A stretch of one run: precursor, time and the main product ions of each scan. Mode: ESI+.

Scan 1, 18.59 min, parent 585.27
[229.44,76%]
[263.50,91%]
[327.80,100%]
[370.14,34%]
[376.23,93%]
[393.96,54%]
[444.42,30%]
[469.53,35%]
[473.03,65%]
[476.00,62%]
[517.19,32%]
[534.26,20%]
[538.03,7%]
[569.34,43%]

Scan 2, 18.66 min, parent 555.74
[177.25,43%]
[207.35,38%]
[236.30,43%]
[245.99,42%]
[270.77,45%]
[302.43,70%]
[331.32,40%]
[331.97,100%]
[348.85,56%]
[353.66,40%]
[367.10,38%]
[380.06,60%]
[382.90,49%]
[459.94,44%]
[499.32,51%]
[536.45,42%]
[544.01,86%]
[550.11,78%]

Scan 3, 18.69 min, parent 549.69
[238.76,37%]
[244.35,40%]
[278.75,52%]
[297.88,35%]
[313.00,41%]
[319.81,31%]
[343.16,31%]
[348.82,64%]
[357.75,64%]
[375.52,39%]
[389.17,39%]
[419.68,100%]
[421.69,52%]
[503.84,37%]
[505.17,28%]
[514.01,40%]
[527.91,35%]
[531.04,31%]

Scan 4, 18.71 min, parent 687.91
[196.93,10%]
[212.49,30%]
[236.27,49%]
[243.16,51%]
[251.26,10%]
[295.21,26%]
[344.18,100%]
[429.96,11%]
[472.78,14%]
[489.49,23%]
[493.28,21%]
[513.15,36%]
[567.83,17%]
[570.93,13%]
[586.44,71%]
[658.76,15%]
[669.46,40%]
[684.35,51%]

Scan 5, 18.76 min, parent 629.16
[214.02,30%]
[228.46,100%]
[256.44,65%]
[285.45,36%]
[290.35,10%]
[292.52,27%]
[311.34,80%]
[314.81,60%]
[342.31,31%]
[398.01,32%]
[533.90,12%]
[551.38,29%]
[555.04,21%]
[556.93,17%]
[573.32,32%]
[599.89,30%]
[610.09,49%]
[629.11,32%]

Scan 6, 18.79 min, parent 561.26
[204.72,24%]
[212.92,53%]
[220.84,31%]
[235.49,36%]
[237.84,23%]
[260.62,31%]
[265.73,54%]
[293.79,37%]
[302.46,32%]
[309.51,26%]
[328.26,48%]
[343.95,27%]
[431.81,31%]
[453.02,29%]
[535.56,25%]
[539.45,24%]
[552.45,28%]
[554.49,100%]

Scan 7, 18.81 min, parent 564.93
[176.82,35%]
[242.97,30%]
[263.34,67%]
[280.10,88%]
[283.82,31%]
[295.06,47%]
[310.46,55%]
[313.87,100%]
[323.91,42%]
[331.51,52%]
[358.20,35%]
[377.09,38%]
[393.10,32%]
[436.97,38%]
[473.18,28%]
[478.09,38%]
[505.15,46%]
[547.09,45%]

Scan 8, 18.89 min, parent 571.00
[264.82,43%]
[285.81,39%]
[297.51,44%]
[311.58,50%]
[330.62,55%]
[334.61,38%]
[339.23,61%]
[353.94,62%]
[368.88,49%]
[428.58,40%]
[437.45,56%]
[440.87,37%]
[487.45,66%]
[490.83,44%]
[539.22,51%]
[541.76,41%]
[550.88,100%]
[565.78,38%]

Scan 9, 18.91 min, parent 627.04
[186.73,38%]
[323.87,100%]
[346.82,10%]
[383.21,55%]
[422.97,20%]
[471.68,74%]
[574.94,69%]
[583.56,11%]
[591.19,43%]
[609.16,23%]
[617.66,22%]

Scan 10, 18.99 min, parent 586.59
[172.13,15%]
[191.09,14%]
[235.57,14%]
[264.10,98%]
[265.48,100%]
[312.54,15%]
[357.93,21%]
[388.01,31%]
[402.70,56%]
[433.75,16%]
[438.13,26%]
[451.78,5%]
[452.96,39%]
[518.23,22%]
[540.72,22%]
[557.40,11%]
[586.32,47%]

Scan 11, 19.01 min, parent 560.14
[236.64,41%]
[249.78,66%]
[255.46,68%]
[256.77,75%]
[270.87,53%]
[289.51,46%]
[318.71,60%]
[323.89,61%]
[329.38,100%]
[339.12,63%]
[343.14,46%]
[346.27,39%]
[353.55,45%]
[363.44,67%]
[425.46,77%]
[480.16,50%]
[548.54,79%]
[554.52,70%]

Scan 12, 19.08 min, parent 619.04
[229.20,28%]
[243.48,40%]
[258.26,31%]
[262.98,59%]
[278.94,25%]
[287.22,28%]
[302.32,51%]
[309.06,42%]
[359.73,25%]
[501.16,24%]
[505.62,25%]
[516.89,26%]
[536.50,51%]
[548.15,27%]
[569.01,69%]
[574.24,58%]
[592.04,100%]
[618.97,45%]

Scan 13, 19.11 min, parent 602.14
[260.81,11%]
[264.60,13%]
[285.13,16%]
[294.99,18%]
[309.01,40%]
[328.34,100%]
[329.21,27%]
[331.42,13%]
[335.23,20%]
[336.88,18%]
[339.45,33%]
[366.34,13%]
[411.10,6%]
[415.75,13%]
[442.00,10%]
[502.54,16%]
[526.77,23%]
[578.16,24%]

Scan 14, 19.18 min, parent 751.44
[220.93,47%]
[227.69,55%]
[229.41,37%]
[234.85,36%]
[280.08,44%]
[295.62,44%]
[303.85,54%]
[308.75,44%]
[319.44,40%]
[352.49,35%]
[382.66,40%]
[448.10,39%]
[602.25,53%]
[692.17,37%]
[710.22,41%]
[716.20,40%]
[739.96,35%]
[745.91,100%]

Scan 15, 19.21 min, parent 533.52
[196.74,43%]
[220.87,37%]
[240.69,82%]
[264.23,56%]
[269.69,100%]
[270.55,46%]
[273.77,77%]
[276.54,62%]
[314.95,62%]
[329.32,92%]
[333.27,38%]
[336.11,54%]
[369.27,50%]
[399.26,36%]
[415.33,65%]
[416.10,33%]
[436.17,41%]
[516.63,76%]

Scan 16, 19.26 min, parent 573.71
[214.26,55%]
[235.92,45%]
[241.84,48%]
[256.85,61%]
[262.31,46%]
[264.60,50%]
[302.60,54%]
[316.12,90%]
[330.34,41%]
[338.87,60%]
[366.65,41%]
[409.51,86%]
[443.62,57%]
[490.86,72%]
[509.74,43%]
[551.65,100%]
[557.30,47%]
[559.74,36%]

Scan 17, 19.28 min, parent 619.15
[176.97,17%]
[236.43,26%]
[263.96,27%]
[268.66,27%]
[301.33,17%]
[323.17,31%]
[331.29,31%]
[339.45,21%]
[376.66,53%]
[390.72,46%]
[463.27,22%]
[469.74,27%]
[485.09,20%]
[560.35,22%]
[573.68,33%]
[575.82,100%]
[582.98,18%]
[611.75,29%]

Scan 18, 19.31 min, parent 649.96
[220.64,29%]
[227.80,21%]
[236.61,27%]
[264.02,14%]
[269.92,51%]
[278.78,28%]
[309.08,52%]
[343.34,100%]
[405.16,34%]
[438.79,18%]
[520.52,17%]
[529.43,86%]
[534.65,60%]
[569.79,54%]
[617.04,25%]
[631.04,18%]
[632.52,55%]
[650.24,52%]

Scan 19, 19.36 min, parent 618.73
[219.78,13%]
[232.49,9%]
[260.62,100%]
[323.32,12%]
[337.84,7%]
[340.26,5%]
[359.01,25%]
[472.85,36%]
[487.80,16%]
[488.93,8%]
[529.88,19%]
[553.19,11%]
[556.33,10%]
[590.16,7%]
[603.47,18%]
[612.62,13%]
[614.33,18%]
[618.93,14%]

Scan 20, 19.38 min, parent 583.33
[243.45,26%]
[248.88,41%]
[256.31,27%]
[264.75,39%]
[294.38,27%]
[317.14,64%]
[350.27,34%]
[363.03,88%]
[364.70,35%]
[375.45,57%]
[377.38,62%]
[379.09,100%]
[446.16,31%]
[488.09,30%]
[492.46,39%]
[510.35,69%]
[577.78,45%]
[583.20,61%]

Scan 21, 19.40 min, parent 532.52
[167.74,21%]
[190.29,18%]
[249.24,23%]
[276.07,23%]
[304.93,100%]
[307.83,26%]
[340.06,60%]
[423.04,26%]
[436.43,28%]
[458.12,19%]
[465.17,13%]
[479.23,16%]
[487.61,14%]
[490.23,21%]
[492.22,47%]
[508.18,20%]
[514.13,35%]
[520.05,51%]

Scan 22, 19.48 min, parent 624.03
[221.24,83%]
[249.59,26%]
[258.10,40%]
[272.88,35%]
[279.46,74%]
[282.62,36%]
[300.93,31%]
[314.78,60%]
[324.06,44%]
[337.76,27%]
[348.17,48%]
[388.78,78%]
[412.92,35%]
[424.81,28%]
[554.35,54%]
[583.88,62%]
[617.84,100%]
[623.82,74%]

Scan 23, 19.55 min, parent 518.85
[195.05,36%]
[260.04,90%]
[261.02,100%]
[264.68,27%]
[270.79,40%]
[334.70,13%]
[339.72,63%]
[383.88,14%]
[453.04,19%]
[456.59,19%]
[459.59,13%]
[471.71,29%]
[473.10,11%]
[488.29,19%]
[489.57,21%]
[491.00,13%]
[492.04,55%]
[503.67,75%]

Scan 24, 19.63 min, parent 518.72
[177.66,10%]
[194.76,45%]
[230.01,28%]
[260.38,10%]
[261.29,56%]
[349.46,21%]
[384.14,15%]
[402.54,21%]
[436.07,18%]
[444.40,41%]
[463.37,25%]
[481.63,31%]
[487.21,14%]
[494.59,13%]
[503.27,3%]
[519.10,100%]

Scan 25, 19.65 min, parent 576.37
[198.60,44%]
[244.43,35%]
[258.52,29%]
[276.28,29%]
[280.53,18%]
[309.09,15%]
[320.50,20%]
[352.78,37%]
[357.74,30%]
[372.55,23%]
[392.13,29%]
[415.18,25%]
[462.88,27%]
[476.47,15%]
[544.79,17%]
[546.95,24%]
[567.92,14%]
[576.35,100%]

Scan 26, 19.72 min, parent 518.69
[231.06,8%]
[261.31,19%]
[272.86,16%]
[287.86,41%]
[323.63,11%]
[340.07,15%]
[354.65,49%]
[361.63,14%]
[368.07,21%]
[391.73,12%]
[400.62,23%]
[414.87,24%]
[460.09,100%]
[463.78,21%]
[495.40,4%]
[500.95,35%]
[518.82,9%]

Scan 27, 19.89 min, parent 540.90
[211.90,44%]
[224.81,25%]
[232.74,65%]
[277.64,41%]
[283.62,82%]
[324.84,20%]
[325.98,47%]
[346.85,37%]
[353.94,79%]
[362.64,100%]
[369.92,30%]
[385.01,47%]
[391.91,24%]
[468.18,60%]
[521.36,61%]
[525.28,31%]
[533.04,65%]
[535.54,22%]

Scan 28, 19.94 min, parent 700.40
[217.15,38%]
[236.97,36%]
[259.25,17%]
[275.75,55%]
[278.33,28%]
[309.31,81%]
[318.44,41%]
[323.80,34%]
[342.26,61%]
[348.83,51%]
[372.46,13%]
[451.63,100%]
[497.18,86%]
[585.33,95%]
[589.92,57%]
[619.26,45%]
[629.83,13%]
[667.87,12%]

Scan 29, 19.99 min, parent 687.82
[234.91,35%]
[264.67,55%]
[265.43,76%]
[291.96,38%]
[316.19,48%]
[333.71,75%]
[337.27,69%]
[362.64,32%]
[371.26,70%]
[396.14,48%]
[399.00,29%]
[494.84,100%]
[506.77,65%]
[507.55,58%]
[515.52,37%]
[558.80,34%]
[573.24,27%]
[682.82,78%]

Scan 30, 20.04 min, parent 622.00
[273.53,100%]
[290.61,59%]
[622.12,79%]

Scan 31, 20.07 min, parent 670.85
[232.55,13%]
[249.62,28%]
[259.12,100%]
[314.45,16%]
[330.56,29%]
[336.39,28%]
[440.05,45%]
[534.45,33%]
[540.39,36%]
[576.88,21%]
[604.76,25%]
[610.71,17%]
[627.47,15%]
[629.13,12%]
[634.84,12%]
[653.26,36%]
[665.91,25%]
[671.21,39%]

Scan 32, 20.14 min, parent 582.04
[207.91,64%]
[260.45,44%]
[373.71,56%]
[409.30,10%]
[427.12,18%]
[440.59,6%]
[481.92,12%]
[521.10,24%]
[530.23,13%]
[534.67,90%]
[535.30,61%]
[548.85,53%]
[563.99,50%]
[580.22,100%]
[581.81,81%]

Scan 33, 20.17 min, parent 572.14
[189.86,1%]
[294.18,2%]
[294.81,1%]
[321.35,2%]
[327.13,3%]
[338.85,2%]
[363.45,1%]
[371.98,1%]
[437.72,1%]
[467.19,1%]
[488.04,1%]
[488.93,2%]
[531.16,1%]
[551.51,1%]
[556.47,1%]
[558.41,2%]
[565.18,2%]
[572.22,100%]

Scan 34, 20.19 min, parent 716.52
[207.43,65%]
[217.39,33%]
[256.76,45%]
[264.93,70%]
[295.37,34%]
[296.66,41%]
[328.77,72%]
[383.59,55%]
[390.36,41%]
[433.24,54%]
[468.99,62%]
[474.08,60%]
[483.06,92%]
[492.94,47%]
[514.09,34%]
[579.37,92%]
[600.47,100%]
[684.98,60%]

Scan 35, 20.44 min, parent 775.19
[318.18,62%]
[340.94,37%]
[358.34,49%]
[379.86,35%]
[451.50,83%]
[504.12,38%]
[522.22,53%]
[527.08,39%]
[534.52,39%]
[556.39,36%]
[558.44,98%]
[567.44,42%]
[633.71,42%]
[656.80,63%]
[689.57,61%]
[694.60,100%]
[722.09,44%]
[764.18,41%]

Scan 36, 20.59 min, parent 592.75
[287.92,18%]
[379.10,100%]
[418.87,5%]
[575.16,100%]

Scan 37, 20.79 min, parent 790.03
[263.92,55%]
[287.05,39%]
[323.32,33%]
[339.33,98%]
[355.90,45%]
[379.84,46%]
[424.64,37%]
[436.03,44%]
[490.09,48%]
[508.80,100%]
[514.59,50%]
[575.16,43%]
[699.65,53%]
[727.07,33%]
[735.08,52%]
[763.61,94%]
[764.36,43%]
[783.72,67%]

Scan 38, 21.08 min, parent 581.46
[220.76,43%]
[306.71,35%]
[468.11,21%]
[469.54,27%]
[482.21,12%]
[511.73,24%]
[538.05,7%]
[553.85,100%]
[579.49,51%]
[581.24,27%]

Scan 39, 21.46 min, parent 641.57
[497.05,22%]
[507.22,3%]
[562.99,65%]
[570.05,14%]
[592.47,6%]
[597.53,29%]
[607.93,11%]
[641.28,100%]

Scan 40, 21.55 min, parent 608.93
[260.09,17%]
[262.99,25%]
[366.38,64%]
[420.62,11%]
[473.97,34%]
[495.53,17%]
[507.17,11%]
[532.89,11%]
[546.12,4%]
[590.44,28%]
[609.32,100%]

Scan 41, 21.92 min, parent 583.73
[249.78,50%]
[334.89,18%]
[353.28,31%]
[371.86,40%]
[514.87,7%]
[538.41,100%]
[539.18,41%]
[541.00,12%]
[582.18,12%]

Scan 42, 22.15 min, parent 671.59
[419.40,98%]
[446.99,55%]
[538.78,30%]
[643.31,28%]
[671.26,100%]

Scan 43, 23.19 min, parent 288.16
[287.22,18%]
[288.18,100%]

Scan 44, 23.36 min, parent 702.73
[299.84,42%]
[373.41,36%]
[488.19,26%]
[583.05,57%]
[598.66,35%]
[601.53,7%]
[614.13,19%]
[657.75,100%]
[659.90,44%]
[702.58,22%]

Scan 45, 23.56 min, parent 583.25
[280.12,100%]
[339.17,13%]
[393.69,35%]
[411.20,36%]
[479.11,51%]
[482.63,5%]
[490.38,54%]
[504.21,59%]
[555.38,26%]
[583.16,41%]

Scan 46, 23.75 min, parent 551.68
[244.72,83%]
[393.24,29%]
[423.37,10%]
[456.51,100%]
[460.34,48%]
[467.97,94%]
[528.39,22%]
[538.11,49%]

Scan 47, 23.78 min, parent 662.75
[331.61,83%]
[491.68,54%]
[517.29,50%]
[551.51,98%]
[561.04,100%]
[605.32,28%]
[633.47,19%]
[644.72,51%]

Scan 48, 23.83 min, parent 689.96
[461.64,81%]
[473.86,34%]
[661.17,100%]

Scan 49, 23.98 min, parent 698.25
[282.50,100%]
[354.88,42%]
[437.69,9%]
[478.47,32%]
[560.23,13%]
[579.44,7%]
[630.26,64%]
[647.91,33%]
[669.67,26%]
[680.02,29%]
[698.38,31%]

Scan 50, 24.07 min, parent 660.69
[226.88,13%]
[239.88,41%]
[289.48,13%]
[304.48,21%]
[316.66,12%]
[330.36,29%]
[334.79,15%]
[362.29,47%]
[380.41,30%]
[404.07,20%]
[408.37,17%]
[414.84,34%]
[508.36,100%]
[515.08,60%]
[522.60,23%]
[535.84,47%]
[620.11,18%]
[632.82,15%]

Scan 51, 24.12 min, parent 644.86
[315.12,20%]
[352.93,33%]
[387.92,7%]
[475.06,100%]
[486.83,10%]
[499.21,62%]
[502.65,14%]
[503.49,8%]
[507.08,6%]
[516.35,7%]
[517.13,31%]
[524.52,6%]
[530.33,15%]
[570.19,16%]
[573.19,6%]
[608.16,30%]
[612.93,4%]
[645.11,47%]

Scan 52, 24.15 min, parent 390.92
[149.00,100%]
[166.76,50%]
[260.43,14%]
[278.72,72%]

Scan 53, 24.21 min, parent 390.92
[112.63,4%]
[148.96,100%]
[166.73,63%]
[180.69,6%]
[260.49,19%]
[278.10,5%]
[278.73,74%]

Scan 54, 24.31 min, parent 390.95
[149.00,100%]
[166.78,53%]
[260.57,18%]
[278.70,62%]

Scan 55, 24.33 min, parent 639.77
[305.87,100%]
[349.42,87%]
[524.18,9%]
[526.87,81%]
[604.06,17%]
[608.07,24%]
[621.05,51%]
[622.47,17%]

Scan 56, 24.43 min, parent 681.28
[214.13,17%]
[296.17,32%]
[304.43,12%]
[314.28,14%]
[315.36,44%]
[335.54,54%]
[370.00,22%]
[373.38,23%]
[379.56,59%]
[474.18,20%]
[479.11,25%]
[565.71,12%]
[608.55,14%]
[616.92,15%]
[631.41,17%]
[656.32,16%]
[666.35,19%]
[681.23,100%]

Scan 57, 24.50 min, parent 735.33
[229.96,35%]
[279.18,28%]
[297.59,34%]
[302.82,38%]
[306.50,34%]
[318.53,28%]
[356.21,36%]
[387.18,44%]
[450.77,36%]
[528.55,78%]
[562.50,41%]
[635.53,46%]
[653.64,45%]
[658.17,36%]
[675.35,50%]
[696.43,48%]
[725.83,33%]
[731.13,100%]

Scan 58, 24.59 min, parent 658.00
[262.73,16%]
[278.31,9%]
[304.05,23%]
[320.74,63%]
[375.10,42%]
[396.03,52%]
[400.24,21%]
[470.97,16%]
[473.81,26%]
[478.66,40%]
[482.33,31%]
[509.85,12%]
[519.74,5%]
[545.10,44%]
[576.62,8%]
[624.84,31%]
[641.05,15%]
[658.20,100%]

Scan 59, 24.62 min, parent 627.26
[288.84,22%]
[321.00,7%]
[354.83,32%]
[380.88,4%]
[508.11,29%]
[614.34,9%]
[627.34,100%]

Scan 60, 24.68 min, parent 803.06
[269.77,40%]
[342.55,25%]
[398.25,35%]
[413.04,21%]
[426.85,43%]
[528.55,55%]
[542.21,37%]
[557.97,74%]
[572.99,19%]
[583.11,37%]
[655.05,20%]
[687.99,100%]
[720.21,16%]
[727.79,21%]
[740.16,87%]
[756.58,44%]
[758.33,28%]
[803.31,65%]

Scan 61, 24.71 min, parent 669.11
[252.92,13%]
[263.69,13%]
[291.21,25%]
[367.72,12%]
[408.84,25%]
[453.80,12%]
[483.96,16%]
[508.22,14%]
[525.98,28%]
[552.81,15%]
[566.69,71%]
[612.68,100%]
[628.91,13%]
[633.03,18%]
[651.38,17%]
[652.93,15%]
[659.15,21%]
[669.11,76%]

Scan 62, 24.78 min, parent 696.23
[282.36,40%]
[294.35,45%]
[304.03,27%]
[312.66,100%]
[325.00,42%]
[345.91,18%]
[366.88,29%]
[430.24,51%]
[527.34,30%]
[545.34,98%]
[553.78,24%]
[564.13,17%]
[565.51,62%]
[579.91,44%]
[615.20,29%]
[630.32,100%]
[676.87,46%]
[696.33,55%]

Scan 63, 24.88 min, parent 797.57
[322.79,16%]
[338.94,13%]
[384.90,43%]
[394.67,5%]
[409.92,14%]
[411.05,41%]
[450.53,33%]
[495.90,53%]
[651.02,20%]
[679.08,37%]
[710.22,41%]
[711.71,15%]
[752.25,26%]
[761.56,23%]
[765.37,99%]
[783.40,7%]
[797.67,100%]

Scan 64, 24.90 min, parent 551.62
[183.78,50%]
[270.69,65%]
[273.06,32%]
[290.89,64%]
[315.22,35%]
[338.96,32%]
[369.84,47%]
[371.85,77%]
[397.36,77%]
[409.99,30%]
[419.20,37%]
[423.51,44%]
[456.84,56%]
[479.10,39%]
[483.61,100%]
[507.92,48%]
[527.95,35%]
[532.56,98%]

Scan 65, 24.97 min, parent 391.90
[112.52,4%]
[148.98,100%]
[166.75,62%]
[260.43,20%]
[278.69,90%]

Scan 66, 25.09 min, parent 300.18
[299.23,16%]
[300.25,100%]

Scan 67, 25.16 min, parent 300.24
[299.15,10%]
[300.23,100%]

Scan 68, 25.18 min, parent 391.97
[148.99,100%]
[166.77,44%]
[260.39,17%]
[278.70,73%]

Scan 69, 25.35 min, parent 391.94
[148.95,100%]
[166.69,53%]
[180.70,5%]
[260.51,20%]
[278.66,86%]

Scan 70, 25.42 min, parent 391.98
[112.93,4%]
[149.00,100%]
[166.72,56%]
[180.76,5%]
[259.41,5%]
[260.48,21%]
[278.72,71%]

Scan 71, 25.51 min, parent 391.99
[149.01,100%]
[150.04,4%]
[166.75,56%]
[260.40,23%]
[278.70,92%]

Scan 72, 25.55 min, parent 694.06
[251.71,54%]
[268.44,44%]
[306.58,45%]
[327.62,86%]
[408.27,36%]
[444.86,37%]
[449.32,18%]
[465.13,17%]
[475.97,33%]
[540.57,33%]
[550.62,19%]
[590.76,74%]
[591.99,24%]
[593.13,100%]
[608.90,40%]
[623.28,17%]
[676.22,28%]
[678.36,17%]

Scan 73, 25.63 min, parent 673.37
[314.86,4%]
[381.13,23%]
[503.13,51%]
[527.21,81%]
[544.33,5%]
[673.26,100%]

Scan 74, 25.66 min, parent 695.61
[311.69,13%]
[331.46,21%]
[340.04,15%]
[514.02,6%]
[525.01,100%]
[526.26,27%]
[548.93,17%]
[558.76,6%]
[560.89,14%]
[578.60,11%]
[647.44,11%]
[658.83,9%]
[659.92,6%]
[676.89,15%]
[677.93,5%]

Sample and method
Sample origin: Pseudomonas aeruginosa
Acquired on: LCQ Advantage
Sample: treatment: taurolithocholic acid (TLCA); strain: PA14
Title: Biofilm inhibitor taurolithocholic acid alters colony morphology, specialized metabolism, and virulence of Pseudomonas aeruginosa
